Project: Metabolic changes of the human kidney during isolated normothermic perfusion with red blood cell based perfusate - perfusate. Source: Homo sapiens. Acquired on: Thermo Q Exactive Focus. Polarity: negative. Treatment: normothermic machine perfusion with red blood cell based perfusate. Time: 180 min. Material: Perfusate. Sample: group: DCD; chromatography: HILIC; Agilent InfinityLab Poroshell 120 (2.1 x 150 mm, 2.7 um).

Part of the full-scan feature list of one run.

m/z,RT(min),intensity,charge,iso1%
175.036,11.34,5.0e4,-,-
180.066,11.35,3.6e4,-,-
580.162,11.35,3.3e4,-,-
416.096,11.36,2.0e5,-,-
463.978,11.36,1.6e5,-,-
461.980,11.36,1.6e5,-,-
418.031,11.36,1.3e5,1,13
198.077,11.36,3.3e4,-,-
96.986,11.36,3.0e4,-,-
119.070,11.36,4.4e4,-,-
566.157,11.38,4.7e4,-,-
310.054,11.38,3.7e4,-,-
862.270,11.38,3.0e4,-,-
539.138,11.38,2.9e4,-,-
790.243,11.39,8.3e4,1,34
100.985,11.39,6.1e4,-,-
126.056,11.39,5.7e4,-,-
142.979,11.39,4.8e4,-,-
245.015,11.39,4.5e4,-,-
226.072,11.39,3.9e4,-,-
288.205,11.39,3.7e4,-,-
549.167,11.39,3.4e4,-,-
96.986,11.39,3.4e4,-,-
119.070,11.40,5.1e4,-,-
163.025,11.41,2.5e5,-,-
168.050,11.41,9.9e4,-,-
110.985,11.41,7.7e4,-,-
861.267,11.41,6.5e4,-,-
166.014,11.41,3.9e4,-,-
156.005,11.43,1.1e5,-,-
190.035,11.43,4.8e4,-,-
525.143,11.43,3.1e4,-,-
98.972,11.44,1.8e5,-,-
348.103,11.44,1.3e5,-,-
331.114,11.44,4.3e4,-,-
184.994,11.44,4.3e4,-,-
122.032,11.44,3.1e4,-,-
96.976,11.44,1.0e5,-,-
167.983,11.44,7.7e4,-,-
125.024,11.44,3.2e4,-,-
303.083,11.45,5.0e4,-,-
228.876,11.45,4.3e4,-,-
125.900,11.45,3.8e4,-,-
95.980,11.45,7.8e4,-,-
403.076,11.45,4.3e4,-,-
167.057,11.47,1.2e5,-,-
210.992,11.47,5.5e4,-,-
225.008,11.47,3.4e4,-,-
602.142,11.47,4.2e4,-,-
311.086,11.48,6.7e4,-,-
304.067,11.48,3.1e4,-,-
427.007,11.48,7.1e4,-,-
576.189,11.48,4.4e4,-,-
144.975,11.48,2.9e4,-,-
601.138,11.49,2.1e5,-,-
271.093,11.49,1.5e5,-,-
373.065,11.49,1.4e5,-,-
202.035,11.49,9.2e4,-,-
76.970,11.49,4.4e4,-,-
189.004,11.49,4.0e4,-,-
122.033,11.49,3.3e4,-,-
371.083,11.50,3.8e4,-,-
210.910,11.51,3.5e4,-,-
431.016,11.52,5.7e4,-,-
140.986,11.52,5.2e4,-,-
189.088,11.52,5.1e4,-,-
306.083,11.52,4.1e4,-,-
723.198,11.52,3.3e4,-,-
284.919,11.52,3.0e4,-,-
192.911,11.53,3.9e4,-,-
176.943,11.53,3.1e4,-,-
196.902,11.53,3.9e4,-,-
367.047,11.54,1.0e5,-,-
390.064,11.54,6.7e4,-,-
125.900,11.54,4.2e4,-,-
159.077,11.54,3.7e4,-,-
232.998,11.54,3.7e4,-,-
272.883,11.54,3.5e4,-,-
275.872,11.54,3.2e4,-,-
290.088,11.55,1.9e5,-,-
386.049,11.55,1.3e5,-,-
246.950,11.55,7.9e4,-,-
270.878,11.55,3.6e4,-,-
314.880,11.55,3.4e4,-,-
96.994,11.55,3.3e4,-,-
464.021,11.55,3.0e4,-,-
216.853,11.55,2.4e5,-,-
158.993,11.55,1.4e5,-,-
162.041,11.55,7.9e4,-,-
368.040,11.55,6.2e4,-,-
203.019,11.55,3.0e4,-,-
254.913,11.56,2.2e5,-,-
195.906,11.56,1.1e5,-,-
238.918,11.56,6.1e4,-,-
217.854,11.56,4.8e4,-,-
159.965,11.56,4.3e4,-,-
228.004,11.56,4.0e4,-,-
204.015,11.56,3.7e4,-,-
274.872,11.57,2.1e5,-,-
216.928,11.57,8.4e4,-,-
258.877,11.57,4.5e4,-,-
294.831,11.57,4.0e4,-,-
272.876,11.57,3.8e4,-,-
175.946,11.57,3.7e4,-,-
252.924,11.57,3.2e4,-,-
292.923,11.57,8.1e4,-,-
209.030,11.57,4.7e4,-,-
119.000,11.57,4.3e4,-,-
198.893,11.57,3.8e4,-,-
288.949,11.57,3.1e4,-,-
197.895,11.58,1.6e5,1,15
178.951,11.58,1.2e5,-,-
439.086,11.58,3.8e4,-,-
178.884,11.58,3.6e4,-,-
389.050,11.58,1.1e5,-,-
386.039,11.59,1.1e5,-,-
181.900,11.59,5.9e4,-,-
186.964,11.59,4.1e4,-,-
234.933,11.60,1.4e5,-,-
314.889,11.60,1.2e5,-,-
194.937,11.60,8.0e4,-,-
140.986,11.60,5.0e4,-,-
314.899,11.60,1.1e5,-,-
148.033,11.60,3.2e4,-,-
229.001,11.61,3.2e4,-,-
370.910,11.61,1.9e5,-,-
98.974,11.61,8.5e4,-,-
154.014,11.61,4.4e4,-,-
158.962,11.62,3.6e4,-,-
156.012,11.62,4.2e4,-,-
119.070,11.63,4.3e4,-,-
125.900,11.63,4.1e4,-,-
294.915,11.64,1.7e5,-,-
546.874,11.64,3.7e4,-,-
136.991,11.65,5.0e4,-,-
258.944,11.65,4.4e4,-,-
78.956,11.66,1.4e5,-,-
276.880,11.66,9.2e4,-,-
470.879,11.66,8.5e4,-,-
314.889,11.67,1.4e5,-,-
439.086,11.67,1.1e5,-,-
201.026,11.68,2.0e5,-,-
270.908,11.68,1.9e5,-,-
274.938,11.68,1.4e5,-,-
212.912,11.68,1.3e5,-,-
111.009,11.69,1.6e5,-,-
348.865,11.69,7.0e4,-,-
124.040,11.69,6.8e4,-,-
120.035,11.70,1.3e5,-,-
260.077,11.70,1.0e5,-,-
467.047,11.70,2.7e5,-,-
446.027,11.70,1.5e5,-,-
272.887,11.71,2.0e5,-,-
394.872,11.71,1.3e5,-,-
350.049,11.71,1.0e5,-,-
801.817,11.71,2.6e5,-,-
388.877,11.72,9.7e4,-,-
393.877,11.72,2.6e5,-,-
802.798,11.72,1.6e5,-,-
332.083,11.72,9.8e4,-,-
731.305,11.72,8.9e4,-,-
624.859,11.73,2.7e5,-,-
889.794,11.73,1.8e5,-,-
731.892,11.73,1.8e5,2,62
360.949,11.73,1.7e5,-,-
450.845,11.73,1.5e5,-,-
758.764,11.73,1.1e5,-,-
819.284,11.73,1.1e5,-,-
564.832,11.73,1.1e5,-,-
85.029,11.73,9.2e4,-,-
704.850,11.73,2.7e5,-,-
534.070,11.73,2.7e5,-,-
724.827,11.73,2.6e5,-,-
234.975,11.73,2.5e5,-,-
879.307,11.73,2.3e5,-,-
751.834,11.73,2.2e5,-,-
568.840,11.73,2.1e5,-,-
714.818,11.73,1.5e5,-,-
935.892,11.73,1.3e5,-,-
292.086,11.73,1.2e5,-,-
584.798,11.74,2.1e5,-,-
388.867,11.74,1.4e5,-,-
70.419,11.74,1.2e5,-,-
121.039,11.75,2.1e5,-,-
403.832,11.75,2.1e5,-,-
357.910,11.75,1.9e5,-,-
615.367,11.75,1.5e5,-,-
974.274,11.75,1.3e5,-,-
123.022,11.75,9.6e4,-,-
625.856,11.75,2.5e5,-,-
839.814,11.75,1.7e5,-,-
205.035,11.76,2.7e5,-,-
548.844,11.76,2.0e5,-,-
643.324,11.76,1.8e5,-,-
995.329,11.76,2.7e5,-,-
86.974,11.76,2.4e5,-,-
467.861,11.76,2.2e5,-,-
353.927,11.77,1.9e5,-,-
366.982,11.77,1.7e5,-,-
76.978,11.77,1.2e5,-,-
879.807,11.78,2.1e5,-,-
534.870,11.78,1.9e5,-,-
731.304,11.78,1.7e5,-,-
290.107,11.78,9.7e4,-,-
467.362,11.78,2.1e5,-,-
819.871,11.78,1.9e5,-,-
214.070,11.78,1.7e5,-,-
93.982,11.78,1.3e5,-,-
117.004,11.79,1.8e5,-,-
350.049,11.79,1.4e5,-,-
1001.786,11.79,2.1e5,-,-
642.824,11.79,1.7e5,-,-
348.865,11.79,1.4e5,-,-
538.858,11.79,1.3e5,-,-
908.350,11.79,1.2e5,-,-
554.844,11.80,2.5e5,-,-
820.372,11.80,1.8e5,-,-
639.006,11.81,2.5e5,1,54
156.990,11.81,1.9e5,-,-
268.938,11.81,1.4e5,-,-
626.837,11.82,2.3e5,-,-
570.800,11.82,1.8e5,-,-
177.040,11.82,1.6e5,-,-
199.957,11.83,2.5e5,-,-
252.944,11.83,1.4e5,-,-
294.890,11.83,1.2e5,-,-
394.836,11.83,2.1e5,-,-
802.798,11.83,1.9e5,-,-
111.009,11.83,1.6e5,-,-
130.087,11.83,1.1e5,-,-
584.976,11.85,1.4e5,-,-
149.009,11.86,1.3e5,-,-
195.051,11.87,1.3e5,-,-
727.791,11.87,8.5e4,-,-
205.035,11.87,1.9e5,-,-
496.025,11.87,1.8e5,-,-
180.900,11.87,1.8e5,-,-
186.929,11.87,1.8e5,-,-
813.964,11.87,1.3e5,-,-
348.865,11.87,1.1e5,-,-
172.901,11.88,1.6e5,-,-
195.935,11.89,2.5e5,-,-
679.123,11.89,8.9e4,-,-
90.028,11.89,8.8e4,-,-
283.899,11.89,7.0e4,-,-
115.003,11.89,5.7e4,-,-
165.951,11.90,1.6e5,-,-
123.022,11.90,1.1e5,-,-
85.029,11.90,9.0e4,-,-
103.003,11.90,7.7e4,-,-
563.181,11.90,7.4e4,-,-
119.069,11.90,7.0e4,-,-
203.914,11.91,1.7e5,-,-
88.040,11.91,1.2e5,-,-
731.894,11.91,9.9e4,2,62
890.775,11.91,8.1e4,-,-
302.836,11.91,9.2e4,-,-
118.999,11.91,6.6e4,-,-
351.101,11.92,2.3e5,-,-
175.012,11.92,1.7e5,-,-
201.026,11.92,1.5e5,-,-
162.893,11.92,1.4e5,-,-
450.845,11.92,1.3e5,-,-
270.908,11.92,1.2e5,-,-
159.893,11.92,1.1e5,-,-
348.816,11.92,8.8e4,-,-
436.885,11.92,7.2e4,-,-
87.045,11.92,7.1e4,-,-
161.046,11.93,8.6e4,-,-
111.000,11.93,7.0e4,-,-
128.951,11.93,5.4e4,-,-
342.938,11.93,1.3e5,-,-
703.348,11.93,8.3e4,-,-
294.890,11.93,7.5e4,-,-
374.907,11.93,6.0e4,-,-
116.071,11.94,9.1e4,-,-
393.856,11.94,8.6e4,-,-
131.071,11.94,6.5e4,-,-
160.893,11.95,1.0e5,-,-
378.912,11.95,8.4e4,-,-
135.971,11.96,1.8e5,-,-
366.044,11.96,8.0e4,-,-
579.796,11.96,6.1e4,-,-
908.349,11.96,5.0e4,-,-
161.045,11.97,1.2e5,-,-
174.012,11.97,7.1e4,-,-
95.980,11.97,4.7e4,-,-
156.998,11.97,2.7e5,-,-
79.966,11.97,5.0e4,-,-
217.003,11.98,1.2e5,-,-
194.410,11.98,1.2e5,-,-
205.035,11.98,8.7e4,-,-
394.872,11.98,7.0e4,-,-
394.858,11.98,4.8e4,-,-
171.139,11.99,9.7e4,-,-
348.816,11.99,8.4e4,-,-
115.003,11.99,5.8e4,-,-
174.907,11.99,2.0e5,-,-
350.747,12.00,1.5e5,-,-
152.035,12.00,6.2e4,-,-
202.948,12.01,8.2e4,-,-
315.253,12.01,4.4e4,-,-
312.900,12.01,4.1e4,-,-
302.836,12.01,3.7e4,-,-
348.104,12.02,1.3e5,-,-
294.998,12.02,8.1e4,-,-
897.782,12.02,6.4e4,-,-
313.355,12.02,5.8e4,-,-
307.876,12.02,2.0e5,-,-
187.107,12.02,1.1e5,-,-
168.050,12.02,9.7e4,-,-
160.893,12.02,5.1e4,-,-
389.826,12.02,3.4e4,-,-
156.895,12.03,1.5e5,-,-
119.070,12.03,4.4e4,-,-
306.875,12.03,2.1e5,-,-
233.154,12.03,1.2e5,-,-
157.087,12.03,6.7e4,-,-
306.376,12.04,2.0e5,-,-
177.964,12.04,7.3e4,-,-
446.027,12.04,6.3e4,-,-
272.062,12.04,5.6e4,-,-
481.839,12.05,5.9e4,-,-
193.911,12.06,9.8e4,-,-
809.804,12.06,9.0e4,-,-
182.094,12.06,7.9e4,-,-
360.957,12.06,6.8e4,-,-
166.023,12.06,6.5e4,-,-
196.895,12.07,5.3e4,-,-
838.347,12.07,4.8e4,-,-
294.890,12.07,3.6e4,-,-
167.057,12.07,9.5e4,-,-
93.981,12.07,5.4e4,-,-
612.757,12.07,4.2e4,-,-
157.005,12.08,8.3e4,-,-
182.093,12.08,6.9e4,-,-
157.087,12.09,6.2e4,-,-
171.103,12.09,8.4e4,-,-
254.370,12.09,4.9e4,-,-
501.994,12.09,3.4e4,-,-
151.051,12.10,4.6e4,-,-
534.071,12.10,3.9e4,-,-
652.821,12.10,6.3e4,-,-
486.853,12.10,5.6e4,-,-
280.388,12.10,4.3e4,-,-
241.012,12.11,1.2e5,-,-
633.842,12.11,1.0e5,-,-
256.871,12.11,7.7e4,-,-
916.760,12.11,6.9e4,-,-
545.862,12.11,5.5e4,-,-
175.007,12.11,1.1e5,-,-
157.087,12.11,7.9e4,-,-
351.101,12.11,6.4e4,-,-
241.217,12.11,5.5e4,-,-
444.796,12.11,4.9e4,-,-
265.147,12.11,4.2e4,-,-
568.840,12.11,3.8e4,-,-
156.895,12.12,1.0e5,-,-
721.823,12.12,8.1e4,-,-
272.063,12.12,5.2e4,-,-
120.012,12.12,3.9e4,-,-
311.168,12.12,3.2e4,-,-
828.781,12.12,6.4e4,-,-
136.991,12.12,5.7e4,-,-
154.966,12.12,3.8e4,-,-
740.801,12.13,1.7e5,-,-
168.980,12.13,6.0e4,-,-
157.042,12.13,4.7e4,-,-
288.083,12.13,4.0e4,-,-
143.035,12.13,3.7e4,-,-
119.976,12.13,3.7e4,-,-
134.865,12.13,3.2e4,-,-
414.980,12.14,2.2e5,-,-
177.964,12.14,6.7e4,-,-
158.046,12.14,4.2e4,-,-
199.170,12.14,6.4e4,-,-
75.009,12.14,3.1e4,-,-
76.979,12.15,1.1e5,-,-
172.958,12.15,7.5e4,-,-
140.011,12.15,7.3e4,-,-
452.937,12.15,5.0e4,-,-
254.370,12.15,4.6e4,-,-
236.971,12.15,4.6e4,-,-
182.093,12.15,6.3e4,-,-
621.929,12.16,7.5e4,-,-
181.071,12.16,4.6e4,-,-
455.080,12.16,3.6e4,-,-
119.000,12.16,5.2e4,-,-
327.839,12.16,5.0e4,-,-
534.070,12.16,3.9e4,-,-
290.107,12.16,3.7e4,-,-
476.857,12.16,3.5e4,-,-
134.894,12.16,3.1e4,-,-
604.794,12.17,4.9e4,-,-
119.070,12.17,3.8e4,-,-
445.794,12.17,3.5e4,-,-
86.974,12.17,3.0e4,-,-
372.890,12.17,2.9e4,-,-
168.050,12.17,7.0e4,-,-
186.077,12.17,5.6e4,-,-
